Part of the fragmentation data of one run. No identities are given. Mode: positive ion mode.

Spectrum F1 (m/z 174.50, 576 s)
#M/Z, Rel. Int.
70.065, 438
105.071, 421
115.053, 416
130.082, 434
133.065, 423
135.046, 858
146.069, 427
149.025, 994
157.091, 532
162.114, 999

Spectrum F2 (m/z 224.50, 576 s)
#M/Z, Rel. Int.
73.065, 970
91.053, 211
93.068, 340
149.023, 999
159.066, 351
165.056, 287
205.157, 723
207.160, 286
217.109, 225
220.180, 200

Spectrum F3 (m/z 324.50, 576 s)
#M/Z, Rel. Int.
112.896, 286
133.082, 290
227.119, 370
255.113, 616
273.123, 677
301.128, 999
302.103, 559
315.134, 508
317.112, 395
321.135, 367

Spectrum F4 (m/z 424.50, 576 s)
#M/Z, Rel. Int.
133.085, 352
177.111, 142
183.080, 158
185.118, 246
207.032, 137
221.086, 140
260.164, 999
261.167, 199
409.188, 181
415.260, 141

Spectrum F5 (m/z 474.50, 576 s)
#M/Z, Rel. Int.
89.059, 733
133.085, 999
177.111, 644
341.019, 427
445.118, 331
453.209, 297
454.267, 240
459.214, 420
459.280, 282
472.287, 244

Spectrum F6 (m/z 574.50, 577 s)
#M/Z, Rel. Int.
133.085, 339
545.323, 262
553.315, 893
560.316, 296
562.342, 328
563.246, 441
564.360, 418
565.269, 267
567.283, 661
569.292, 999

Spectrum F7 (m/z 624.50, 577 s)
#M/Z, Rel. Int.
120.080, 674
166.087, 999
601.264, 425
610.182, 420
611.235, 307
613.322, 776
614.326, 270
619.490, 377
619.753, 857
620.253, 727

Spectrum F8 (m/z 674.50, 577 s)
#M/Z, Rel. Int.
133.087, 627
650.390, 568
651.301, 780
652.362, 582
657.346, 488
663.896, 629
664.394, 542
671.326, 522
672.410, 999
672.910, 725

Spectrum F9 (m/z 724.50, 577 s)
#M/Z, Rel. Int.
177.087, 765
699.280, 999
699.778, 860
704.881, 453
707.927, 500
710.267, 514
715.346, 500
716.435, 747
716.935, 611
718.252, 470

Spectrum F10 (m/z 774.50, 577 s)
#M/Z, Rel. Int.
757.361, 815
758.216, 419
758.368, 400
759.222, 533
759.371, 779
759.715, 327
760.383, 373
761.396, 999
762.401, 361
763.425, 414

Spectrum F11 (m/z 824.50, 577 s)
#M/Z, Rel. Int.
801.387, 999
802.398, 705
803.389, 442
805.419, 679
807.491, 524
810.482, 421
812.493, 511
816.303, 454
820.494, 439
824.494, 915

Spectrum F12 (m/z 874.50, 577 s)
#M/Z, Rel. Int.
851.480, 404
856.525, 321
858.306, 301
860.538, 394
861.909, 340
863.501, 485
866.523, 316
868.515, 999
869.513, 481
872.543, 806

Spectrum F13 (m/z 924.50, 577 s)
#M/Z, Rel. Int.
908.333, 241
908.556, 269
908.822, 242
909.560, 263
912.545, 732
913.557, 334
914.547, 263
916.566, 999
917.543, 748
921.521, 260

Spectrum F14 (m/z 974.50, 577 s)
#M/Z, Rel. Int.
956.565, 678
957.563, 491
960.596, 999
961.568, 715
962.583, 212
963.559, 199
964.092, 232
964.344, 220
965.545, 559
970.587, 182

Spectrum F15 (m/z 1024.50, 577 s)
#M/Z, Rel. Int.
1000.582, 180
1004.625, 502
1005.602, 456
1005.990, 715
1006.493, 999
1006.987, 641
1007.496, 249
1009.568, 215
1021.520, 594
1022.526, 377

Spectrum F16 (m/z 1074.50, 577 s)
#M/Z, Rel. Int.
1051.368, 198
1053.413, 361
1054.425, 266
1055.427, 254
1059.029, 285
1059.282, 199
1062.518, 208
1065.550, 999
1066.558, 491
1067.576, 250

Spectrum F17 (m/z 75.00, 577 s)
#M/Z, Rel. Int.
53.000, 41
58.063, 51
59.050, 999
60.042, 59
60.081, 98
61.036, 186
69.043, 275
70.062, 39
72.043, 59
72.080, 71

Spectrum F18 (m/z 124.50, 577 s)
#M/Z, Rel. Int.
58.066, 627
59.050, 294
59.074, 195
65.039, 102
72.082, 104
73.065, 108
77.040, 90
84.081, 97
118.087, 999
121.030, 187

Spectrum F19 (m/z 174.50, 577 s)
#M/Z, Rel. Int.
59.049, 283
69.070, 322
70.064, 330
91.053, 448
130.082, 432
135.043, 557
149.025, 638
161.101, 454
162.112, 999
163.038, 335

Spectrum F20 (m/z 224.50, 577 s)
#M/Z, Rel. Int.
73.064, 891
131.104, 298
149.021, 999
159.065, 437
165.053, 399
205.157, 825
207.159, 485
217.109, 334
219.171, 286
222.112, 273

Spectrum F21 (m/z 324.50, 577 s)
#M/Z, Rel. Int.
255.115, 723
256.098, 438
301.133, 999
302.112, 475
302.143, 424
305.162, 541
312.176, 396
313.148, 433
315.143, 870
321.138, 557

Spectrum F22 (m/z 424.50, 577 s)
#M/Z, Rel. Int.
89.060, 157
133.085, 312
177.114, 128
183.084, 206
260.165, 999
261.168, 274
409.191, 167
414.261, 149
415.261, 174
419.227, 121

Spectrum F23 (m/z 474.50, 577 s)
#M/Z, Rel. Int.
89.059, 744
133.085, 999
177.112, 475
341.017, 328
369.124, 208
429.092, 300
445.117, 394
453.207, 388
459.278, 244
463.281, 218

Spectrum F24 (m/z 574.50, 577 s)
#M/Z, Rel. Int.
89.059, 327
133.087, 551
177.114, 353
545.325, 342
553.328, 639
563.246, 442
563.435, 473
564.372, 359
567.277, 354
569.295, 999

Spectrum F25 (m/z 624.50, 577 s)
#M/Z, Rel. Int.
120.080, 657
166.086, 938
355.072, 373
601.263, 486
610.183, 531
613.322, 999
614.322, 524
619.492, 559
619.752, 772
620.253, 681

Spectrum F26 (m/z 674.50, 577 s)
#M/Z, Rel. Int.
133.086, 658
177.096, 921
650.398, 452
650.900, 419
651.297, 797
657.341, 939
663.896, 665
664.400, 490
672.413, 999
672.910, 748

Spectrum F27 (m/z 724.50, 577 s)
#M/Z, Rel. Int.
177.086, 448
699.278, 999
699.779, 912
707.920, 429
708.415, 354
715.350, 381
716.434, 676
716.932, 498
718.259, 320
718.760, 328

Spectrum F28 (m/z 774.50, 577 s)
#M/Z, Rel. Int.
751.913, 332
757.353, 946
758.365, 549
759.214, 521
759.889, 435
760.223, 370
760.469, 443
761.390, 999
762.406, 365
768.489, 344

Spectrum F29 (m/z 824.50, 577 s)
#M/Z, Rel. Int.
801.380, 999
802.392, 329
803.382, 302
805.412, 732
807.480, 398
808.464, 301
808.820, 301
811.484, 282
816.105, 351
824.499, 571

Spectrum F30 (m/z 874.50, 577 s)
#M/Z, Rel. Int.
852.496, 274
858.532, 262
862.503, 316
866.295, 255
866.534, 270
868.522, 999
869.514, 360
870.320, 396
870.547, 360
872.546, 729

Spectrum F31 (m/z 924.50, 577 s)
#M/Z, Rel. Int.
902.547, 368
908.814, 264
909.323, 360
912.305, 264
912.548, 873
916.566, 971
917.540, 999
918.558, 309
921.514, 257
922.556, 251

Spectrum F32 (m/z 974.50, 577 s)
#M/Z, Rel. Int.
956.563, 736
957.584, 332
958.568, 228
960.587, 999
961.582, 793
964.341, 272
964.592, 260
964.839, 220
965.553, 563
966.569, 224

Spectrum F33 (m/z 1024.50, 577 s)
#M/Z, Rel. Int.
1004.615, 755
1005.630, 351
1005.989, 865
1006.500, 954
1007.005, 747
1007.495, 393
1009.569, 392
1010.590, 193
1021.523, 999
1022.534, 469

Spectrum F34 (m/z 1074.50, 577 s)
#M/Z, Rel. Int.
888.334, 239
1053.413, 656
1054.423, 418
1055.434, 152
1056.414, 156
1059.530, 177
1060.520, 148
1065.546, 999
1066.543, 653
1067.574, 278

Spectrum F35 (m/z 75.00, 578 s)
#M/Z, Rel. Int.
53.001, 65
53.039, 58
55.050, 83
59.050, 999
60.042, 74
61.037, 249
65.035, 30
69.042, 172
70.064, 67

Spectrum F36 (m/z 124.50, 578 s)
#M/Z, Rel. Int.
55.055, 107
58.065, 754
59.049, 93
59.072, 332
65.038, 102
72.080, 92
73.065, 133
114.092, 99
118.086, 999
121.030, 100

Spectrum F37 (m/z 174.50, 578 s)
#M/Z, Rel. Int.
59.048, 469
73.064, 456
91.053, 457
120.080, 437
128.064, 410
135.043, 561
149.025, 879
157.089, 486
162.112, 999
163.036, 519

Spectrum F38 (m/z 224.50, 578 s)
#M/Z, Rel. Int.
73.066, 945
93.071, 386
149.023, 999
159.064, 361
165.057, 524
205.160, 856
207.158, 413
211.107, 346
219.173, 442
220.183, 296

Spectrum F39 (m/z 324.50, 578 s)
#M/Z, Rel. Int.
112.897, 422
133.086, 580
255.112, 666
273.125, 438
301.135, 999
302.113, 529
315.132, 611
316.150, 366
319.139, 412
321.128, 639

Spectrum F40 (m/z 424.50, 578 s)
#M/Z, Rel. Int.
89.058, 293
133.084, 502
221.085, 202
260.164, 999
261.167, 202
295.105, 252
397.240, 211
414.269, 437
415.263, 361
419.230, 187

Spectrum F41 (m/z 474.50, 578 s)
#M/Z, Rel. Int.
89.058, 647
133.086, 999
177.113, 443
341.020, 376
429.091, 243
445.124, 374
453.217, 293
459.284, 464
465.273, 289
472.286, 371

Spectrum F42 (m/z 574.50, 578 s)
#M/Z, Rel. Int.
133.087, 650
547.332, 410
553.273, 427
553.339, 999
553.845, 420
563.250, 576
564.358, 765
567.295, 709
569.293, 952
570.306, 485

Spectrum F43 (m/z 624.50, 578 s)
#M/Z, Rel. Int.
120.081, 639
166.086, 942
355.071, 519
601.267, 656
610.182, 552
613.326, 999
614.325, 432
619.490, 703
619.753, 746
620.255, 592

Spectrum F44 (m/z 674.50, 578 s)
#M/Z, Rel. Int.
133.084, 471
177.091, 712
651.294, 736
652.300, 440
657.345, 999
658.341, 449
663.895, 480
664.393, 484
672.408, 810
672.906, 595

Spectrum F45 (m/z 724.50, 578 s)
#M/Z, Rel. Int.
177.088, 684
699.284, 999
699.782, 762
707.926, 704
708.423, 454
710.271, 450
715.353, 475
716.440, 920
716.941, 669
718.264, 454

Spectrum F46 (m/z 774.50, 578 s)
#M/Z, Rel. Int.
757.361, 999
758.226, 466
758.428, 530
759.223, 458
759.379, 522
759.884, 457
760.962, 603
761.399, 689
766.484, 450
770.939, 429

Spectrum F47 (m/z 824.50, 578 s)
#M/Z, Rel. Int.
801.389, 999
802.392, 713
803.429, 750
805.429, 889
810.507, 650
811.505, 515
816.510, 630
816.720, 615
820.320, 557
824.491, 900

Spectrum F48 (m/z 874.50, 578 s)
#M/Z, Rel. Int.
851.437, 445
852.788, 438
853.290, 437
855.511, 587
857.532, 539
866.779, 771
868.505, 818
869.527, 508
870.289, 461
872.534, 999

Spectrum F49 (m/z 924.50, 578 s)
#M/Z, Rel. Int.
905.062, 414
909.312, 370
911.559, 348
912.328, 349
912.542, 818
913.545, 640
916.560, 999
917.487, 372
917.560, 380
921.530, 509

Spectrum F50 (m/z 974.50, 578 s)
#M/Z, Rel. Int.
953.353, 295
956.338, 281
956.574, 740
957.579, 310
960.600, 999
961.534, 284
961.603, 446
962.585, 258
965.565, 380
971.371, 254

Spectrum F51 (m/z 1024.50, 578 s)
#M/Z, Rel. Int.
1004.619, 544
1005.627, 405
1005.990, 918
1006.499, 999
1006.996, 758
1007.500, 316
1009.571, 413
1017.478, 202
1021.524, 913
1022.523, 372

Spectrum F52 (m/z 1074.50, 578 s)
#M/Z, Rel. Int.
888.346, 280
889.345, 133
1053.412, 999
1054.426, 609
1055.401, 210
1056.411, 133
1058.159, 120
1065.548, 708
1066.553, 405
1067.567, 129

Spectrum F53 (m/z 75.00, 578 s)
#M/Z, Rel. Int.
53.003, 54
57.063, 35
59.052, 999
60.044, 119
61.040, 113
65.038, 38
69.045, 234
70.064, 56
73.064, 53

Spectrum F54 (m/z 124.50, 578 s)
#M/Z, Rel. Int.
58.065, 682
59.049, 194
59.071, 168
65.039, 95
70.065, 94
73.065, 85
84.080, 117
114.066, 117
118.087, 999
121.035, 123

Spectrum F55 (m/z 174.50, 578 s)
#M/Z, Rel. Int.
84.081, 217
130.083, 224
135.044, 553
149.023, 651
157.095, 361
161.095, 225
162.113, 999
163.121, 481
170.095, 434
171.105, 231

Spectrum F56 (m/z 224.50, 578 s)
#M/Z, Rel. Int.
73.064, 999
91.053, 337
93.069, 358
149.024, 932
159.066, 401
165.055, 599
205.159, 797
207.158, 554
219.174, 400
220.183, 383

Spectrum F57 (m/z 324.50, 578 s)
#M/Z, Rel. Int.
89.059, 470
112.894, 463
133.086, 471
197.924, 454
273.124, 419
301.138, 999
302.103, 451
315.139, 674
316.142, 461
317.112, 526

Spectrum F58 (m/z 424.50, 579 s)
#M/Z, Rel. Int.
89.060, 318
133.087, 516
177.112, 284
221.086, 171
260.166, 722
261.164, 180
397.247, 226
414.274, 999
415.274, 512
419.227, 290

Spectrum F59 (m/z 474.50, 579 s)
#M/Z, Rel. Int.
89.061, 521
133.087, 999
177.113, 439
341.021, 372
429.089, 263
445.123, 498
453.212, 234
454.265, 341
459.286, 219
472.287, 281

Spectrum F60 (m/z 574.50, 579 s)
#M/Z, Rel. Int.
89.060, 288
133.086, 454
544.833, 318
545.317, 457
553.330, 999
563.250, 532
565.271, 314
567.281, 605
569.301, 954
571.307, 295

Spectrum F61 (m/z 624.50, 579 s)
#M/Z, Rel. Int.
120.080, 817
166.085, 999
355.067, 438
601.264, 647
610.185, 505
613.321, 896
619.389, 548
619.485, 545
619.749, 972
620.251, 748

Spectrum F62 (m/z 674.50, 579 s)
#M/Z, Rel. Int.
133.085, 365
177.086, 427
651.300, 630
655.367, 264
657.344, 999
658.346, 321
663.897, 284
671.325, 267
672.409, 594
672.914, 374

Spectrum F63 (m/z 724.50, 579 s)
#M/Z, Rel. Int.
177.089, 608
699.284, 999
699.787, 722
700.284, 330
707.924, 518
708.423, 509
715.345, 421
716.437, 863
716.939, 753
718.257, 362

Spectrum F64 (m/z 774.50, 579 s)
#M/Z, Rel. Int.
751.393, 392
757.360, 999
759.234, 508
759.380, 646
759.884, 408
761.388, 884
762.415, 439
763.439, 415
769.448, 390
770.933, 405

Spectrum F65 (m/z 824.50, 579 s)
#M/Z, Rel. Int.
801.389, 999
802.395, 466
803.401, 310
805.417, 559
806.422, 393
807.472, 253
807.704, 295
816.304, 350
816.499, 324
824.494, 592

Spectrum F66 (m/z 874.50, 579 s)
#M/Z, Rel. Int.
852.519, 413
857.517, 443
858.523, 371
859.274, 392
861.514, 445
868.514, 813
869.524, 579
869.756, 374
870.537, 386
872.525, 999

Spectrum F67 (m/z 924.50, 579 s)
#M/Z, Rel. Int.
904.553, 292
904.799, 380
909.309, 329
912.546, 482
913.537, 377
914.565, 312
915.552, 311
916.568, 999
917.574, 360
921.514, 408

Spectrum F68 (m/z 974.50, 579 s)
#M/Z, Rel. Int.
956.563, 999
957.566, 421
958.587, 385
960.591, 958
961.592, 789
962.536, 392
964.349, 341
964.593, 291
965.552, 475
966.563, 286

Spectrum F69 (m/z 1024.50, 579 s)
#M/Z, Rel. Int.
1004.618, 636
1005.603, 338
1005.992, 772
1006.498, 999
1006.993, 707
1007.498, 355
1009.589, 201
1017.491, 169
1021.519, 820
1022.529, 350

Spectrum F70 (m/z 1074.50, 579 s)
#M/Z, Rel. Int.
741.271, 170
888.332, 313
889.344, 209
1053.415, 999
1054.422, 539
1055.421, 297
1056.405, 128
1065.542, 629
1066.544, 263
1067.556, 150

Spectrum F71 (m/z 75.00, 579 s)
#M/Z, Rel. Int.
53.001, 88
56.049, 62
58.064, 65
59.049, 999
60.045, 127
60.079, 65
61.036, 181
69.043, 129
70.062, 83
72.081, 61

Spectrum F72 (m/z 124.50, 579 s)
#M/Z, Rel. Int.
58.065, 783
59.049, 329
59.071, 245
65.039, 148
70.065, 128
73.065, 194
77.036, 119
84.081, 122
118.086, 999
121.028, 130

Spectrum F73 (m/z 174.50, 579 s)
#M/Z, Rel. Int.
79.056, 329
107.083, 349
135.045, 499
149.026, 816
157.093, 405
161.098, 420
162.114, 999
163.043, 379
163.134, 550
171.109, 406

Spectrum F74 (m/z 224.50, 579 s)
#M/Z, Rel. Int.
73.064, 684
93.071, 236
149.023, 999
159.065, 351
165.053, 396
203.148, 278
205.160, 843
217.109, 333
219.170, 288
220.181, 294

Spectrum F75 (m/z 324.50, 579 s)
#M/Z, Rel. Int.
133.086, 413
199.171, 325
201.110, 377
255.112, 552
283.177, 330
301.134, 999
309.114, 446
315.128, 370
317.119, 422
321.131, 320

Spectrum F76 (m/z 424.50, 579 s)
#M/Z, Rel. Int.
89.062, 416
133.088, 474
177.113, 259
183.082, 137
260.167, 686
261.167, 137
397.250, 182
414.273, 999
415.273, 342
419.229, 424

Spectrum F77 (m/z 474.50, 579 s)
#M/Z, Rel. Int.
89.061, 694
133.088, 999
177.115, 507
283.177, 226
341.020, 330
429.091, 247
445.123, 355
453.210, 379
459.286, 304
472.289, 279

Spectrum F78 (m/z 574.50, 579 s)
#M/Z, Rel. Int.
133.085, 707
544.828, 370
553.260, 454
553.327, 754
563.244, 999
564.358, 414
565.257, 362
567.278, 914
569.294, 987
570.301, 491

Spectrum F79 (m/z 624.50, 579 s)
#M/Z, Rel. Int.
120.081, 542
166.087, 783
355.072, 443
601.266, 662
610.186, 551
613.323, 999
619.392, 857
619.492, 549
619.755, 643
620.252, 506

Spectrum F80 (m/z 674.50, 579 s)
#M/Z, Rel. Int.
133.087, 323
177.092, 386
651.303, 344
657.351, 999
658.357, 353
663.897, 303
664.401, 227
671.333, 287
672.416, 483
672.920, 335

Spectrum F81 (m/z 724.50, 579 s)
#M/Z, Rel. Int.
177.089, 486
699.286, 665
699.790, 463
707.927, 373
708.422, 376
710.277, 351
715.351, 533
716.440, 999
716.940, 554
718.262, 361

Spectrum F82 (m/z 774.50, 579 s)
#M/Z, Rel. Int.
751.918, 402
757.358, 998
759.375, 999
759.880, 538
760.969, 571
761.401, 765
762.406, 480
763.427, 405
768.902, 406
771.891, 407

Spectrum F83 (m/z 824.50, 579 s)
#M/Z, Rel. Int.
801.395, 999
802.385, 436
803.400, 412
805.326, 385
805.433, 538
808.828, 545
814.311, 340
816.492, 400
822.500, 367
824.504, 493

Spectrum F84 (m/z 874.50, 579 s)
#M/Z, Rel. Int.
852.502, 499
853.520, 508
860.331, 450
860.743, 443
868.516, 796
869.327, 402
869.533, 688
869.775, 452
870.525, 529
872.535, 999

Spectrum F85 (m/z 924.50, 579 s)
#M/Z, Rel. Int.
905.326, 514
912.542, 935
913.547, 436
915.065, 449
916.569, 999
917.505, 484
917.575, 468
918.542, 460
920.557, 427
921.541, 559

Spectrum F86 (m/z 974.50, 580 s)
#M/Z, Rel. Int.
956.571, 648
957.573, 493
960.594, 999
961.513, 255
961.586, 375
965.565, 365
966.567, 246
967.582, 263
970.554, 230
971.366, 251

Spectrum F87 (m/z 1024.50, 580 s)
#M/Z, Rel. Int.
1001.587, 216
1004.615, 482
1005.602, 411
1005.993, 750
1006.493, 999
1006.992, 679
1007.506, 271
1009.575, 263
1021.524, 723
1022.512, 452

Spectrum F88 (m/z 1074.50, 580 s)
#M/Z, Rel. Int.
888.338, 337
1053.425, 999
1054.422, 812
1055.440, 206
1059.030, 160
1063.642, 160
1063.896, 151
1065.550, 796
1066.549, 362
1067.568, 270

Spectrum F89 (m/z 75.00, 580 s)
#M/Z, Rel. Int.
53.000, 99
55.053, 48
58.062, 50
59.051, 999
60.051, 123
61.037, 162
65.042, 52
67.049, 84
69.043, 178
73.064, 50

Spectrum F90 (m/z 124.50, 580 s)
#M/Z, Rel. Int.
58.066, 562
59.049, 163
59.072, 177
65.038, 78
73.066, 122
84.082, 90
91.054, 80
114.066, 90
118.086, 999
121.030, 198

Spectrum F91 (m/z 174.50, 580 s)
#M/Z, Rel. Int.
73.065, 314
135.045, 599
135.105, 485
149.023, 942
160.097, 350
161.102, 320
162.113, 999
163.039, 378
163.133, 652
171.089, 322

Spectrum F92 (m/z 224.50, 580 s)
#M/Z, Rel. Int.
73.064, 563
93.069, 253
131.104, 254
149.023, 999
158.027, 203
159.063, 240
165.055, 286
205.157, 566
207.157, 292
217.110, 247

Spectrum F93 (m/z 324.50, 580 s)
#M/Z, Rel. Int.
133.084, 375
241.100, 326
287.102, 453
301.136, 999
302.099, 437
303.149, 329
307.107, 328
315.137, 576
317.115, 485
321.138, 478

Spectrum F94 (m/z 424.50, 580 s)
#M/Z, Rel. Int.
89.060, 312
133.087, 431
177.112, 249
260.167, 380
261.170, 153
397.246, 237
409.179, 163
414.271, 999
415.267, 398
419.228, 304

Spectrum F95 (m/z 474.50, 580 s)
#M/Z, Rel. Int.
89.059, 616
133.086, 999
177.113, 433
341.024, 413
369.123, 249
415.253, 240
429.090, 314
445.122, 547
453.211, 247
459.278, 252

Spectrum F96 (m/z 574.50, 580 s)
#M/Z, Rel. Int.
133.086, 689
301.133, 514
553.261, 495
553.343, 999
553.838, 525
562.346, 529
563.241, 674
564.361, 635
567.273, 781
569.292, 901

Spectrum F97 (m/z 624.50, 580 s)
#M/Z, Rel. Int.
120.082, 479
166.087, 624
355.073, 585
601.265, 658
610.179, 768
611.183, 595
613.325, 999
619.393, 956
619.755, 561
620.377, 531

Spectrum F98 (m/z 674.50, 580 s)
#M/Z, Rel. Int.
133.087, 291
177.089, 304
651.297, 391
652.406, 234
657.346, 999
658.349, 412
663.892, 270
664.401, 286
672.411, 505
672.911, 296

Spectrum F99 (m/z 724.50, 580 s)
#M/Z, Rel. Int.
177.089, 527
699.285, 882
699.780, 702
707.924, 460
708.425, 404
715.347, 523
716.435, 999
716.935, 668
718.260, 426
718.387, 422

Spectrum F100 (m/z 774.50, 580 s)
#M/Z, Rel. Int.
750.433, 331
751.383, 388
757.359, 486
758.223, 418
759.373, 999
759.875, 828
760.383, 329
760.458, 386
761.400, 855
763.429, 323

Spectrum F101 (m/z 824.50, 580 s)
#M/Z, Rel. Int.
801.379, 999
803.910, 320
805.425, 529
806.432, 340
807.485, 347
816.108, 356
816.303, 381
816.498, 316
821.513, 323
824.499, 589

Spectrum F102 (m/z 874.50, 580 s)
#M/Z, Rel. Int.
849.281, 381
849.532, 365
853.303, 399
866.536, 328
868.513, 999
869.536, 600
870.314, 410
870.524, 411
871.518, 403
872.549, 576

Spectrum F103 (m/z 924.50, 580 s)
#M/Z, Rel. Int.
904.560, 383
908.554, 472
908.807, 327
909.316, 559
910.549, 443
912.555, 759
913.546, 342
916.574, 999
917.571, 702
922.559, 345

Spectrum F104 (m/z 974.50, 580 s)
#M/Z, Rel. Int.
939.568, 294
956.545, 797
957.558, 557
960.595, 999
961.590, 678
964.591, 395
964.850, 305
965.545, 395
966.561, 496
968.357, 288

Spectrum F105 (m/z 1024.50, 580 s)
#M/Z, Rel. Int.
1001.597, 275
1004.614, 575
1005.545, 170
1005.629, 344
1005.996, 836
1006.491, 999
1006.990, 717
1007.507, 388
1021.521, 859
1022.526, 446

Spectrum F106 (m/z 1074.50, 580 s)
#M/Z, Rel. Int.
741.279, 191
888.329, 420
889.339, 191
1053.416, 999
1054.415, 865
1055.420, 218
1065.545, 684
1066.543, 479
1067.572, 176
1069.572, 199

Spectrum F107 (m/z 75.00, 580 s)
#M/Z, Rel. Int.
53.003, 70
53.040, 35
59.051, 999
60.047, 42
60.063, 61
60.083, 65
61.038, 158
69.045, 161
70.065, 88

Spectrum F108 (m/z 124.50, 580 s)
#M/Z, Rel. Int.
58.066, 691
59.050, 183
59.072, 160
65.039, 150
70.067, 108
72.081, 112
73.064, 93
77.038, 96
118.087, 999
119.089, 113

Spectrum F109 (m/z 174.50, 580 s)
#M/Z, Rel. Int.
107.051, 276
107.073, 369
133.065, 390
135.044, 565
149.024, 763
157.095, 284
162.114, 999
163.135, 391
170.096, 344
171.104, 339

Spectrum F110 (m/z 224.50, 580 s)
#M/Z, Rel. Int.
73.065, 517
91.054, 304
93.071, 281
149.023, 999
159.065, 334
165.055, 406
203.051, 339
205.156, 797
207.164, 277
217.108, 300

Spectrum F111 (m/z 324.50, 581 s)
#M/Z, Rel. Int.
112.897, 447
133.088, 621
197.924, 437
301.134, 999
302.100, 507
307.258, 415
313.155, 514
315.133, 777
317.133, 406
321.135, 409

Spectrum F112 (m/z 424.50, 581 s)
#M/Z, Rel. Int.
89.061, 323
133.086, 431
177.112, 255
207.034, 137
260.165, 461
397.244, 199
414.269, 999
415.268, 258
419.225, 322
420.233, 146

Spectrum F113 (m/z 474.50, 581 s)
#M/Z, Rel. Int.
89.058, 601
133.085, 999
177.112, 459
221.082, 221
341.018, 454
429.088, 410
445.118, 281
453.213, 278
459.279, 251
463.268, 225

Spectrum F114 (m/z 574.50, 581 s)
#M/Z, Rel. Int.
89.062, 444
133.088, 923
553.267, 435
553.335, 622
559.485, 364
563.258, 836
563.422, 345
567.301, 724
568.264, 387
569.294, 999

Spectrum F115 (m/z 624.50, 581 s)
#M/Z, Rel. Int.
120.081, 478
166.087, 679
601.266, 738
610.188, 591
611.192, 420
613.322, 999
619.395, 596
619.494, 563
619.755, 558
620.258, 414

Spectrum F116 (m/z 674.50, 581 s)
#M/Z, Rel. Int.
133.086, 285
651.295, 315
657.346, 999
658.347, 370
659.354, 200
663.901, 202
664.401, 257
671.326, 218
672.404, 332
672.914, 214

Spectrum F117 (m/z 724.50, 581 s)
#M/Z, Rel. Int.
177.090, 548
698.788, 441
699.282, 999
699.785, 859
700.277, 461
707.921, 507
708.423, 543
715.343, 350
716.436, 934
716.933, 813

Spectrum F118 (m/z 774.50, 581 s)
#M/Z, Rel. Int.
758.222, 417
758.451, 359
759.224, 527
759.373, 999
759.880, 321
760.385, 411
760.453, 295
761.382, 694
763.416, 294
771.430, 278

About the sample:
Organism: Homo sapiens
Instrument: TripleTOF 5600+
Clinical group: NASH without carcinoma
Method: SWATH positive mode
Material: serum
Title: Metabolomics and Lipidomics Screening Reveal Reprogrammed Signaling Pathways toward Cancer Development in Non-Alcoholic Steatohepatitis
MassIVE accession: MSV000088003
